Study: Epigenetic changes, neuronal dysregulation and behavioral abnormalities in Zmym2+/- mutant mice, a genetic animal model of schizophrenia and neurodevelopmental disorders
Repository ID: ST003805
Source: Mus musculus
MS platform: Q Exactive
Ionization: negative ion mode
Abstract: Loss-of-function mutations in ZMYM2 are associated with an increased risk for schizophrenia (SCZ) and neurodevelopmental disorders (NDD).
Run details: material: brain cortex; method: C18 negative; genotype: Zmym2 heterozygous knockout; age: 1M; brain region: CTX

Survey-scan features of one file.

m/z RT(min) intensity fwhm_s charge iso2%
136.891 15.64 3.6e6 2 - -
136.891 15.68 4.5e6 2 - -
115.921 15.68 3.8e6 28 - -
121.999 15.68 1.3e7 3 - -
149.994 15.71 2.1e8 12 - -
134.894 15.71 1.6e7 8 - -
106.041 15.71 1.5e7 1 - -
212.075 15.71 4.5e6 1 - -
107.036 15.71 3.8e6 1 - -
151.014 15.73 1.2e7 17 - -
178.965 15.73 3.1e6 18 - -
136.891 15.79 9.4e6 6 - -
150.997 15.80 1.2e7 31 - -
136.891 15.81 9.1e6 1 - -
150.997 15.88 1.5e7 7 - -
117.929 15.88 4.1e6 4 - -
135.895 15.91 4.3e6 1 - -
149.994 15.92 3.3e8 11 - -
110.007 15.92 3.3e6 4 - -
135.894 15.93 5.4e6 2 - -
117.928 15.96 4.2e6 5 - -
265.147 15.97 4.8e7 6 1 4
161.913 15.97 3.3e6 9 - -
122.976 15.98 1.3e7 58 1 -
132.900 15.98 3.6e6 2 - -
149.994 15.98 3.9e8 5 1 -
107.036 16.00 6.8e6 1 - -
212.075 16.00 4.2e6 2 - -
131.036 16.00 3.4e6 2 - -
109.004 16.01 8.9e7 37 1 -
151.014 16.01 1.8e7 18 1 -
150.991 16.01 4.5e6 11 - -
132.900 16.01 4.1e6 2 - -
133.999 16.01 3.9e6 27 - -
180.981 16.01 5.9e6 57 - -
117.928 16.01 4.4e6 3 - -
149.994 16.04 4.5e8 3 1 -
134.894 16.04 8.1e7 15 1 34
248.973 16.04 3.4e7 34 - -
121.999 16.04 2.8e7 17 - -
106.004 16.04 2.0e7 25 1 -
135.894 16.04 8.9e6 25 1 32
146.011 16.04 8.8e6 8 1 -
178.965 16.04 6.1e6 32 - -
212.075 16.04 4.5e6 2 - -
297.152 16.04 4.5e7 9 1 4
150.991 16.04 4.7e6 16 - -
106.041 16.04 4.0e6 1 - -
132.900 16.04 3.7e6 4 - -
151.014 16.07 1.7e7 18 - -
146.011 16.07 8.3e6 15 - -
117.928 16.07 4.3e6 5 - -
106.041 16.13 3.6e6 1 - -
149.994 16.13 4.1e8 7 - -
121.999 16.13 2.6e7 7 - -
117.928 16.13 5.4e6 2 - -
132.900 16.13 4.1e6 4 - -
161.913 16.13 3.6e6 4 - -
110.007 16.13 3.4e6 8 - -
161.913 16.16 3.3e6 1 - -
132.900 16.17 4.0e6 3 - -
106.041 16.17 3.1e6 1 - -
212.075 16.19 4.1e6 2 - -
158.939 16.22 1.4e7 33 - -
106.041 16.22 7.3e6 1 - -
212.075 16.23 3.9e6 2 - -
117.928 16.24 6.8e6 6 - -
106.041 16.26 1.8e7 1 - -
117.928 16.26 7.5e6 2 - -
279.163 16.26 4.8e6 19 1 5
132.900 16.26 4.1e6 5 - -
115.921 16.26 3.0e6 14 1 -
117.929 16.29 6.9e6 1 - -
132.900 16.29 3.6e6 5 - -
106.041 16.33 3.2e6 1 - -
212.075 16.33 3.2e6 1 - -
146.011 16.35 4.3e6 1 - -
149.994 16.36 2.8e8 19 - -
311.168 16.39 7.2e7 16 1 4
135.894 16.39 5.8e6 2 - -
114.934 16.39 3.2e6 27 - -
135.894 16.41 5.5e6 6 1 -
212.075 16.42 3.9e6 1 - -
283.264 16.45 8.9e6 4 1 -
212.075 16.45 4.6e6 1 - -
106.041 16.45 4.6e6 1 - -
151.014 16.47 8.1e6 13 - -
106.041 16.49 5.5e6 1 - -
212.075 16.53 3.3e6 1 - -
117.928 16.54 3.1e6 1 - -
106.004 16.54 9.5e6 8 - -
106.041 16.54 5.3e6 1 1 -
116.928 16.55 3.1e7 17 - -
135.894 16.55 5.6e6 17 1 -
117.929 16.55 3.6e6 3 - -
212.075 16.55 3.3e6 2 - -
212.075 16.58 3.4e6 1 - -
106.041 16.61 4.3e6 2 - -
212.075 16.63 4.1e6 2 1 4
121.999 16.64 1.4e7 6 - -
293.179 16.64 8.4e6 12 1 -
106.041 16.69 3.1e6 1 - -
106.041 16.71 4.8e6 2 1 -
212.075 16.71 4.6e6 2 - -
325.184 16.73 6.2e7 5 1 4
339.199 16.73 1.4e7 5 1 4
106.041 16.75 5.4e6 1 - -
121.999 16.77 1.1e7 14 - -
106.041 16.79 4.9e6 1 - -
106.041 16.83 7.2e6 1 1 -
212.075 16.84 5.1e6 2 - -
106.041 16.87 3.5e6 2 - -
106.041 16.90 5.1e6 1 1 -
106.041 16.91 7.5e6 1 1 -
135.894 16.93 3.1e6 6 - -
212.075 16.95 4.9e6 4 1 -
106.041 16.98 1.7e7 1 1 -
121.999 16.99 1.1e7 19 - -
106.041 17.04 5.0e6 2 - -
212.075 17.06 7.0e6 3 1 4
106.041 17.06 5.4e6 2 - -
136.891 17.09 5.5e6 12 - -
106.041 17.11 5.9e6 2 - -
106.041 17.30 8.7e6 2 - -
121.999 17.30 8.9e6 3 - -
136.891 17.32 4.8e6 6 - -
150.997 17.34 6.4e6 10 - -
149.994 17.39 1.3e8 3 1 -
106.041 17.39 7.3e6 1 - -
136.891 17.39 5.1e6 7 - -
106.041 17.49 4.0e6 3 - -
150.997 17.51 6.1e6 9 - -
136.891 17.51 3.8e6 5 - -
106.041 17.53 1.5e7 1 1 -
106.041 17.56 9.4e6 1 1 -
106.041 17.58 1.5e7 1 1 -
106.041 17.60 9.1e6 1 1 -
150.997 17.60 5.4e6 3 - -
106.041 17.62 3.8e6 1 - -
150.997 17.65 5.3e6 3 - -
136.891 17.65 4.4e6 21 - -
212.075 17.66 6.9e6 6 1 4
121.999 17.67 9.5e6 14 - -
150.997 17.67 6.4e6 4 - -
107.036 17.67 3.8e6 1 1 4
150.997 17.76 4.5e6 5 - -
106.041 17.79 6.3e6 2 - -
212.075 17.86 6.7e6 5 1 4
150.997 17.87 5.1e6 4 - -
106.041 17.93 1.4e7 1 1 -
149.994 17.97 1.2e8 37 1 -
106.041 17.97 1.6e7 1 - -
121.999 17.97 9.8e6 21 - -
212.075 17.97 6.9e6 2 1 4
136.891 17.97 3.2e6 6 - -
106.041 18.02 4.7e6 1 1 1
212.075 18.04 7.7e6 4 1 5
149.994 18.07 9.0e7 2 1 -
136.891 18.07 3.3e6 7 - -
150.997 18.12 3.9e6 2 - -
149.994 18.15 7.9e7 5 - -
149.994 18.17 1.0e8 1 - -
150.997 18.19 5.7e6 4 - -
149.994 18.20 1.1e8 12 1 -
134.894 18.20 1.1e7 7 - -
121.999 18.20 9.1e6 8 - -
136.891 18.20 3.3e6 4 - -
106.041 18.20 8.0e6 1 1 -
106.041 18.22 5.0e6 2 - -
150.997 18.24 4.5e6 2 - -
106.041 18.27 4.8e6 1 - -
136.891 18.27 3.6e6 5 - -
106.041 18.32 7.5e6 1 1 -
151.014 18.34 5.0e6 10 - -
151.014 18.37 4.8e6 5 - -
121.999 18.37 9.5e6 40 - -
134.894 18.37 9.1e6 21 1 35
150.997 18.37 5.9e6 12 - -
106.005 18.37 4.9e6 29 - -
106.041 18.38 1.7e7 2 1 -
149.994 18.42 1.1e8 5 - -
106.041 18.46 1.3e7 1 1 -
149.994 18.49 9.4e7 3 - -
106.041 18.55 6.0e6 2 - -
149.994 18.56 8.9e7 7 1 -
106.041 18.61 1.5e7 2 1 -
212.075 18.62 6.2e6 3 1 4
150.997 18.62 4.3e6 1 - -
136.891 18.64 3.3e6 2 - -
149.994 18.65 1.0e8 3 1 -
134.894 18.65 8.9e6 8 - -
106.041 18.68 5.6e6 1 - -
151.014 18.68 4.9e6 44 - -
106.041 18.71 1.3e7 1 1 -
150.997 18.76 5.4e6 1 - -
106.041 18.77 1.1e7 4 - -
106.005 18.77 5.0e6 6 - -
106.041 18.84 8.9e6 1 1 -
106.041 18.88 1.4e7 1 - -
106.041 18.92 3.8e6 1 - -
